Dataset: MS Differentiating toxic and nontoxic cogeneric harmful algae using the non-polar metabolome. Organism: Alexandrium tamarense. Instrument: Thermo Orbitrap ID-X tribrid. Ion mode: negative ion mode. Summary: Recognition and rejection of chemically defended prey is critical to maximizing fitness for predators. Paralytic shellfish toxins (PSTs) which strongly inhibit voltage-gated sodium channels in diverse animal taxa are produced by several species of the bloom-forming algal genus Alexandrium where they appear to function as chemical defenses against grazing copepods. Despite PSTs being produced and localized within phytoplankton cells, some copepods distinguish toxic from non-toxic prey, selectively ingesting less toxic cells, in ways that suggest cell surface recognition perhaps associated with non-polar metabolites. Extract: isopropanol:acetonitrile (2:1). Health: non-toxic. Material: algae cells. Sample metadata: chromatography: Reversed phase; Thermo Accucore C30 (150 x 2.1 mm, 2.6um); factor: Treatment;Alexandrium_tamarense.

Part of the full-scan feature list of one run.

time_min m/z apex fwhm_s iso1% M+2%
7.00 768.446 2.2e5 4 114 -
7.00 767.599 1.7e5 4 43 -
7.00 1036.783 1.6e5 3 58 27
7.00 1089.831 1.2e5 3 62 -
7.01 1765.443 3.0e5 3 166 -
7.01 1134.795 2.6e5 3 49 -
7.01 1040.791 1.9e5 4 72 31
7.01 1087.851 1.6e5 4 95 31
7.01 919.668 1.2e5 3 47 -
7.01 668.620 1.0e5 4 - -
7.02 944.736 1.8e5 4 74 -
7.02 1315.865 1.5e5 3 93 40
7.03 1121.750 4.8e5 4 70 30
7.04 945.683 2.9e5 5 63 20
7.04 748.403 2.6e5 4 38 -
7.04 665.620 1.9e5 4 43 -
7.04 712.646 1.2e5 4 65 -
7.05 1185.784 3.6e5 3 77 27
7.06 1147.766 3.0e5 4 83 24
7.06 1696.152 2.1e5 4 127 78
7.07 1105.794 2.2e5 3 82 -
7.07 1379.896 9.8e4 4 89 -
7.08 1273.813 3.6e5 4 83 38
7.08 1054.807 3.3e5 4 59 26
7.08 1839.463 2.8e5 3 152 -
7.08 1231.841 2.3e5 4 91 -
7.09 1148.810 2.0e5 3 51 -
7.10 958.751 2.8e5 4 68 27
7.10 1031.744 1.1e5 3 45 -
7.10 1596.120 3.9e5 4 92 62
7.12 713.574 4.3e5 3 56 -
7.12 933.756 3.6e5 3 60 20
7.12 933.683 1.4e5 4 78 -
7.12 712.578 1.2e5 3 - -
7.13 609.594 3.0e5 3 35 -
7.14 1914.481 4.2e5 4 132 -
7.14 1060.804 1.2e5 3 72 -
7.14 782.688 9.7e4 3 - -
7.15 1913.480 2.2e5 4 - -
7.16 1060.768 2.6e5 4 73 23
7.16 1037.780 1.5e5 4 75 -
7.18 1546.104 1.2e5 3 90 -
7.18 1565.931 1.0e5 3 99 -
7.20 756.673 1.1e5 5 33 -
7.22 1457.944 1.8e5 3 92 -
7.22 1987.498 1.5e5 3 170 -
7.22 1068.822 1.3e5 7 91 -
7.23 922.402 5.1e5 3 46 -
7.23 158.975 4.1e5 4 - -
7.23 958.751 3.0e5 3 75 -
7.23 732.446 2.4e5 3 109 -
7.23 1011.571 1.7e5 3 67 -
7.25 1066.807 1.1e5 4 90 -
7.26 1386.946 1.4e5 4 49 -
7.27 1357.912 9.7e4 3 68 -
7.29 1082.838 1.2e5 4 60 -
7.29 696.651 1.0e5 5 66 -
7.30 1433.943 1.4e5 4 120 -
7.34 1080.822 1.4e5 3 68 -
7.34 776.434 1.3e5 5 49 -
7.35 1062.820 5.1e5 4 66 24
7.35 1371.056 2.2e5 4 106 43
7.36 316.948 1.1e5 8 - -
7.36 1600.151 1.2e5 2 106 -
7.37 248.961 3.8e5 11 - -
7.38 1435.960 1.3e5 3 113 60
7.41 1407.961 1.2e5 4 100 -
7.41 1688.117 1.0e5 3 100 67
7.44 231.932 1.2e5 7 - -
7.47 1569.980 2.4e5 6 87 -
7.49 1453.932 5.5e5 4 94 43
7.49 1588.086 2.0e5 4 96 52
7.49 773.495 1.1e5 5 81 -
7.49 1411.959 3.0e5 4 97 47
7.50 1522.922 1.1e5 4 49 -
7.51 1635.166 1.0e5 4 100 52
7.55 1514.070 2.2e5 4 95 57
7.55 950.433 1.6e5 4 55 -
7.55 158.975 1.5e5 12 - -
7.55 1488.054 1.4e5 5 133 63
7.58 1011.571 1.7e5 4 - -
7.58 1592.993 1.2e5 4 88 84
7.62 1385.977 1.1e5 4 100 47
7.65 1435.993 5.9e5 4 115 61
7.66 1502.068 9.7e4 4 96 -
7.67 1528.085 9.6e4 4 89 -
7.70 1616.116 4.3e5 3 103 60
7.70 1695.041 4.0e5 3 127 78
7.70 1413.975 3.6e5 3 101 46
7.70 1207.754 1.4e5 4 85 30
7.73 945.720 1.1e5 3 64 -
7.75 257.052 1.3e5 5 - -
7.75 995.735 2.2e5 4 70 23
7.77 1479.150 1.4e5 6 104 56
7.77 1313.944 1.3e5 7 75 -
7.79 1542.101 4.5e5 4 107 50
7.79 1516.086 2.7e5 4 92 52
7.80 1448.004 1.4e5 4 96 48
7.81 1621.025 4.5e5 4 120 78
7.81 1595.009 2.8e5 4 111 66
